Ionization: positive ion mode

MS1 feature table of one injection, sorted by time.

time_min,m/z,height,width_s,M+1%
10.07,156.970,1.2e1,10,-
10.07,262.858,3.0e0,5,-
10.08,169.980,2.5e1,3,-
10.08,117.934,4.1e0,3,-
10.09,113.018,1.5e1,8,-
10.10,350.255,7.1e0,4,-
10.10,101.509,6.1e0,3,-
10.10,127.967,4.1e0,5,-
10.10,165.984,1.1e1,7,-
10.10,102.013,6.1e0,6,-
10.10,127.962,4.1e0,4,-
10.11,346.297,3.0e1,6,-
10.11,258.881,1.3e1,2,-
10.11,236.947,8.3e0,4,-
10.14,140.993,1.8e1,5,-
10.15,367.150,3.4e1,3,-
10.15,515.315,1.2e1,5,-
10.16,157.999,1.7e1,9,-
10.16,115.964,1.5e1,4,-
10.16,191.183,1.1e1,6,-
10.16,699.357,3.9e1,11,-
10.16,241.885,2.4e1,6,-
10.16,113.016,9.9e0,6,-
10.16,125.967,4.1e0,5,-
10.17,360.314,2.2e1,6,-
10.17,371.296,4.1e0,2,-
10.18,367.146,3.8e1,6,-
10.18,390.319,1.1e1,4,-
10.18,243.213,8.7e0,5,-
10.18,779.280,6.1e0,4,-
10.18,110.520,4.1e0,4,-
10.19,112.520,1.2e1,6,-
10.19,381.250,1.1e1,3,-
10.19,114.071,6.1e0,4,-
10.19,502.282,5.1e0,5,-
10.20,678.370,6.1e0,4,-
10.20,361.332,4.1e0,5,-
10.20,369.166,3.0e0,5,-
10.21,158.004,1.4e1,4,-
10.21,446.237,1.4e1,6,-
10.21,730.290,4.0e1,8,63
10.21,415.212,1.9e1,5,-
10.21,366.647,1.2e1,4,-
10.23,142.963,5.2e0,7,-
10.23,217.112,3.0e0,2,-
10.24,121.094,3.0e0,4,-
10.25,350.263,3.0e0,3,-
10.26,337.241,1.8e1,5,-
10.26,109.025,4.1e0,4,-
10.26,125.963,4.1e0,3,-
10.27,111.518,2.1e1,13,-
10.27,140.988,1.5e1,4,-
10.27,1032.511,4.1e0,4,-
10.27,186.964,3.9e1,6,-
10.27,460.273,8.1e0,8,-
10.27,165.984,7.1e0,4,-
10.27,521.269,4.1e0,4,-
10.28,476.283,3.6e1,4,-
10.28,100.014,9.9e0,6,-
10.29,182.986,2.1e1,6,-
10.29,115.969,1.9e1,8,-
10.29,131.973,9.1e0,3,-
10.29,102.034,5.8e0,3,-
10.29,101.508,5.1e0,3,-
10.30,112.961,1.4e1,7,-
10.30,695.409,1.3e1,6,-
10.30,432.233,4.1e0,4,-
10.32,659.365,2.5e1,3,-
10.32,154.985,1.5e1,7,-
10.33,102.505,4.1e0,6,-
10.34,159.968,1.4e1,5,-
10.34,144.980,6.1e0,4,-
10.34,297.240,5.1e0,4,-
10.34,116.980,4.1e0,4,-
10.35,135.113,1.1e1,4,-
10.36,139.989,2.8e1,18,-
10.36,115.965,1.5e1,5,-
10.36,258.888,1.0e1,5,-
10.36,171.988,9.1e0,5,-
10.36,347.294,6.1e0,3,-
10.37,519.331,3.7e1,6,-
10.38,126.961,7.1e0,2,-
10.38,153.985,1.0e1,4,-
10.38,360.306,9.1e0,6,-
10.39,497.315,4.1e1,4,-
10.39,169.979,1.5e1,6,-
10.39,154.990,1.4e1,5,-
10.40,476.284,2.2e1,6,-
10.40,812.193,4.1e0,4,-
10.40,413.217,4.1e0,3,-
10.41,100.007,6.1e0,4,-
10.42,366.151,2.9e1,4,-
10.42,722.428,4.1e0,3,-
10.43,130.006,6.5e0,3,-
10.43,515.315,2.5e1,6,-
10.44,143.962,1.8e1,4,-
10.44,660.364,1.2e1,12,-
10.45,128.955,3.1e1,6,-
10.45,677.373,1.9e1,6,-
10.45,145.926,1.0e1,2,-
10.46,124.959,7.1e0,4,-
10.47,700.348,4.2e1,3,-
10.47,144.986,5.1e0,5,-
10.49,733.306,1.5e1,4,-
10.49,169.975,1.0e1,4,-
10.49,735.280,8.1e0,4,-
10.49,697.383,7.1e0,6,-
10.49,335.263,4.1e1,13,-
10.49,360.301,8.1e0,3,-
10.49,285.632,4.1e0,6,-
10.50,128.948,3.7e1,8,-
10.50,139.991,2.4e1,7,-
10.51,677.383,2.3e1,6,-
10.51,115.964,2.0e1,11,-
10.51,158.002,2.0e1,4,-
10.51,732.283,1.6e1,4,-
10.51,704.325,8.1e0,6,-
10.52,335.258,3.9e1,6,-
10.52,367.648,2.7e1,12,-
10.53,110.018,3.6e1,23,-
10.53,111.520,2.1e1,4,-
10.54,261.225,3.7e1,3,-
10.54,112.958,1.1e1,8,-
10.54,286.615,5.1e0,5,-
10.55,366.652,8.1e0,3,-
10.55,146.974,3.8e0,6,-
10.56,355.279,1.0e1,4,-
10.56,171.995,9.1e0,7,-
10.57,731.292,3.4e1,4,-
10.57,140.995,1.4e1,3,-
10.57,293.209,6.1e0,5,-
10.58,111.983,1.3e1,4,-
10.59,101.508,6.1e0,6,-
10.60,143.965,2.0e1,3,-
10.60,117.952,7.1e0,4,-
10.60,142.961,5.1e0,9,-
10.60,143.958,2.1e1,9,-
10.61,130.005,7.1e0,5,-
10.61,102.085,3.0e0,4,-
10.61,417.076,3.0e0,2,-
10.62,126.966,5.1e0,6,-
10.62,274.849,5.1e0,3,-
10.63,154.989,1.7e1,7,-
10.63,102.021,7.7e0,3,-
10.64,117.960,1.0e1,4,-
10.64,103.945,3.0e0,5,-
10.65,182.983,1.5e1,4,-
10.65,114.079,7.1e0,5,-
10.65,700.355,1.7e1,6,-
10.65,138.983,6.3e0,4,-
10.66,112.519,1.8e1,6,-
10.66,285.119,7.1e0,5,-
10.67,147.970,4.2e0,4,-
10.67,521.888,3.0e0,4,-
10.68,367.145,2.2e1,6,-
10.68,159.964,1.3e1,4,-
10.68,102.015,7.1e0,3,-
10.68,478.283,4.1e0,4,-
10.69,143.961,1.8e1,7,-
10.69,368.157,1.2e1,6,-
10.70,113.015,1.8e1,6,-
10.70,243.889,1.3e1,5,-
10.71,101.071,1.2e1,11,-
10.71,336.267,8.1e0,6,-
10.71,101.011,8.1e0,4,-
10.71,595.278,1.1e1,2,-
10.72,111.521,2.2e1,10,-
10.73,100.956,4.1e0,5,-
10.74,367.648,1.1e1,6,-
10.74,732.258,1.0e1,4,-
10.74,101.510,8.1e0,3,-
10.74,108.961,3.0e0,5,-
10.75,731.286,3.2e1,5,-
10.75,111.985,1.3e1,3,-
10.75,776.417,3.0e0,8,-
10.76,158.004,1.5e1,5,-
10.76,127.967,5.1e0,3,-
10.76,354.276,3.3e1,5,-
10.76,335.262,3.0e1,8,-
10.76,241.889,2.1e1,4,-
10.76,149.023,3.0e0,5,-
10.77,140.997,1.9e1,5,-
10.77,595.296,1.6e1,4,-
10.77,146.975,7.1e0,2,-
10.77,126.963,5.1e0,3,-
10.77,275.891,4.1e0,4,-
10.78,169.980,1.0e1,6,-
10.79,261.220,2.0e1,10,-
10.79,111.518,1.6e1,3,-
10.80,731.298,3.1e1,4,-
10.80,111.981,1.3e1,7,-
10.80,159.967,9.1e0,4,-
10.80,100.012,9.1e0,5,-
10.80,309.213,8.0e0,4,-
10.80,110.516,7.1e0,5,-
10.80,102.093,5.1e0,3,-
10.80,129.960,3.4e0,5,-
10.81,239.884,4.1e0,3,-
10.82,282.905,6.1e0,4,-
10.82,242.877,4.1e0,4,-
10.82,366.150,1.6e1,7,-
10.82,366.371,8.7e0,6,-
10.82,101.970,3.0e0,5,-
10.83,128.954,3.5e1,8,-
10.83,184.986,3.4e1,7,-
10.83,115.967,2.0e1,11,-
10.85,114.971,9.1e0,4,-
10.85,163.985,6.1e0,6,-
10.85,128.037,5.1e0,4,-
10.86,153.980,1.3e1,5,-
10.86,117.964,1.0e1,4,-
10.87,258.890,9.4e0,8,-
10.87,519.332,2.6e1,4,-
10.87,140.991,2.0e1,5,-
10.87,100.015,8.1e0,4,-
10.87,125.971,6.7e0,8,-
10.87,102.012,5.1e0,5,-
10.87,330.116,5.1e0,5,-
10.87,101.507,5.1e0,11,-
10.87,303.889,4.1e0,5,-
10.88,130.968,3.5e1,11,-
10.88,142.992,6.0e0,5,-
10.89,128.952,3.3e1,8,-
10.89,110.519,7.1e0,6,-
10.90,101.069,1.1e1,6,-
10.90,102.028,8.1e0,5,-
10.90,260.878,4.1e0,5,-
10.90,246.866,4.1e0,4,-
10.90,188.981,3.0e0,4,-
10.92,121.103,4.1e0,6,-
10.92,186.583,4.1e0,5,-
10.93,469.242,1.2e1,3,-
10.93,147.971,4.2e0,5,-
10.93,100.010,8.1e0,8,-
10.93,102.127,7.5e0,5,-
10.93,130.008,7.1e0,3,-
10.93,101.013,4.1e0,6,-
10.94,559.165,6.3e0,4,-
10.94,124.961,4.1e0,6,-
10.95,110.019,3.7e1,53,-
10.95,775.439,8.1e0,4,-
10.96,505.256,3.0e1,5,-
10.96,117.961,9.1e0,9,-
10.96,452.254,5.1e0,6,-
10.96,467.118,4.1e0,4,-
10.97,155.980,6.4e0,5,-
10.98,160.965,5.1e0,2,-
10.98,236.943,5.1e0,3,-
10.98,139.990,3.4e1,14,-
10.98,487.250,2.5e1,5,-
10.99,113.014,1.8e1,9,-
10.99,101.066,1.0e1,5,-
10.99,366.375,1.0e1,5,-
10.99,367.388,4.1e0,4,-
10.99,185.987,3.0e0,6,-
11.01,143.959,2.5e1,4,-
11.01,187.953,5.1e0,3,-
11.02,275.885,8.1e0,4,-
11.03,199.986,3.4e0,2,-
11.03,183.975,3.0e0,5,-
11.03,261.222,3.0e0,3,-
11.04,101.507,7.1e0,4,-
11.04,101.966,6.1e0,4,-
11.05,111.520,3.4e1,28,-
11.05,101.006,7.1e0,5,-
11.06,160.969,4.1e0,2,-
11.06,102.124,4.1e0,4,-
11.06,213.885,3.0e0,4,-
11.07,241.888,2.0e1,8,-
11.07,331.144,7.3e0,8,-
11.09,115.968,2.1e1,7,-
11.09,581.297,9.1e0,5,-
11.09,117.965,8.3e0,6,-
11.09,114.078,4.1e0,4,-
11.09,524.347,3.0e0,3,-
11.09,601.257,1.2e1,6,-
11.09,100.012,8.1e0,2,-
11.09,291.181,4.1e0,5,-
11.09,528.233,4.1e0,5,-
11.10,130.967,2.5e1,7,-
11.11,142.979,7.1e0,5,-
11.11,506.239,5.1e0,5,-
11.11,240.105,5.1e0,4,-
11.12,580.284,2.3e1,3,-
11.12,636.187,9.1e0,7,-
11.12,167.984,5.1e0,5,-
11.12,116.974,3.0e0,6,-
11.13,158.003,1.5e1,5,-
11.13,348.137,7.1e0,4,-
11.13,213.895,7.1e0,3,-
11.13,112.093,4.1e0,4,-
11.15,577.269,1.4e1,4,-
11.15,559.164,6.7e0,3,-
11.15,417.236,4.1e0,3,-
11.15,518.327,4.1e0,3,-
11.15,165.987,9.1e0,3,-
11.16,169.975,1.1e1,4,-
11.17,186.962,3.8e1,6,-
11.17,154.990,2.3e1,7,-
11.17,561.277,1.3e1,5,-
11.18,130.006,9.1e0,9,-
11.18,353.148,3.0e0,5,-
11.19,140.996,1.9e1,5,-
11.19,117.960,9.1e0,6,-
11.19,102.007,6.1e0,5,-
11.19,287.635,5.1e0,4,-
11.19,196.005,4.1e0,3,-
11.20,114.080,4.7e0,5,-
11.20,580.286,1.9e1,3,-
11.21,182.984,1.5e1,2,-
11.21,313.900,7.1e0,4,-
11.23,139.991,3.8e1,7,-
11.26,353.272,4.2e1,15,-
11.26,696.407,7.7e0,4,-
11.26,145.950,1.6e1,4,-
11.26,102.131,6.6e0,4,-
11.27,115.965,2.1e1,12,-
11.27,366.373,1.5e1,13,-
11.27,154.980,1.5e1,5,-
11.27,506.253,1.4e1,6,-
11.27,139.027,4.1e0,6,-
11.28,112.515,1.8e1,16,-
11.28,213.889,4.1e0,3,-
11.29,130.966,2.2e1,5,-
11.29,159.967,1.7e1,9,-
11.29,263.245,1.3e1,5,-
11.29,261.229,1.0e1,3,-
11.30,561.185,1.6e1,5,-
11.30,140.993,1.5e1,9,-
11.31,169.977,1.0e1,3,-
11.31,100.013,1.0e1,6,-
11.31,281.090,9.1e0,3,-
11.31,101.011,6.1e0,5,-
11.32,505.262,4.1e1,7,-
11.32,128.952,3.2e1,11,-
11.32,470.249,1.7e1,3,-
11.33,184.988,2.9e1,3,-
11.33,112.965,9.1e0,4,-
11.34,143.961,2.5e1,8,-
11.34,568.204,6.8e0,4,-
11.35,558.178,1.9e1,5,-
11.36,507.271,2.9e1,7,-
11.36,470.231,1.2e1,3,-
11.36,159.961,9.1e0,4,-
11.36,145.958,1.3e1,4,-
11.36,148.970,3.0e0,5,-
11.37,158.004,1.7e1,9,-
11.37,287.635,1.0e1,6,60
11.37,303.874,6.1e0,4,-
11.37,101.504,5.6e0,2,-
11.40,109.520,5.1e0,7,-
11.41,259.208,1.1e1,5,-
11.41,529.266,9.1e0,5,-
11.42,111.978,1.5e1,5,-
11.42,165.987,1.2e1,4,-
11.42,130.969,1.9e1,5,-
11.42,403.138,4.1e0,5,-
11.43,101.070,1.4e1,5,-
11.44,632.209,1.9e1,6,-
11.44,113.019,1.6e1,5,-
11.44,130.009,1.3e1,5,-
11.44,140.997,1.3e1,3,-
11.44,114.971,9.1e0,7,-
11.45,130.965,2.7e1,11,-
11.45,158.000,1.3e1,4,-
11.46,110.021,3.9e1,6,-
11.47,101.073,1.2e1,8,-
11.47,101.007,5.1e0,7,-
11.47,580.294,3.0e1,3,-
11.47,258.892,8.1e0,4,-
11.47,535.226,6.4e0,2,-
11.47,498.312,6.1e0,4,-
11.48,635.199,3.9e1,5,-
11.48,241.884,1.9e1,4,-
11.49,142.994,6.1e0,4,-
11.50,140.994,1.9e1,4,-
11.50,137.969,7.1e0,6,-
11.51,100.011,1.2e1,4,-
11.52,337.276,3.7e1,7,-
11.52,128.955,2.7e1,8,-
11.53,261.226,3.1e1,6,-
11.53,138.977,5.1e0,4,-
11.53,146.982,6.1e0,5,-
11.53,243.204,5.1e0,7,-
11.54,113.015,1.9e1,7,-
11.54,452.240,1.1e1,7,-
11.56,333.247,3.0e1,3,-
11.56,184.984,2.7e1,4,-
11.56,505.270,1.3e1,4,-
11.56,286.914,5.1e0,6,-
11.57,117.955,1.0e1,5,-
11.57,533.343,8.1e0,2,-
11.58,337.272,3.4e1,11,-
11.58,112.516,1.7e1,4,-
11.60,469.228,2.7e1,8,-
11.60,130.011,7.1e0,4,-
11.61,143.963,3.2e1,13,-
11.61,159.965,1.1e1,3,-
11.61,334.244,1.0e1,11,-
11.61,560.172,7.1e0,3,-
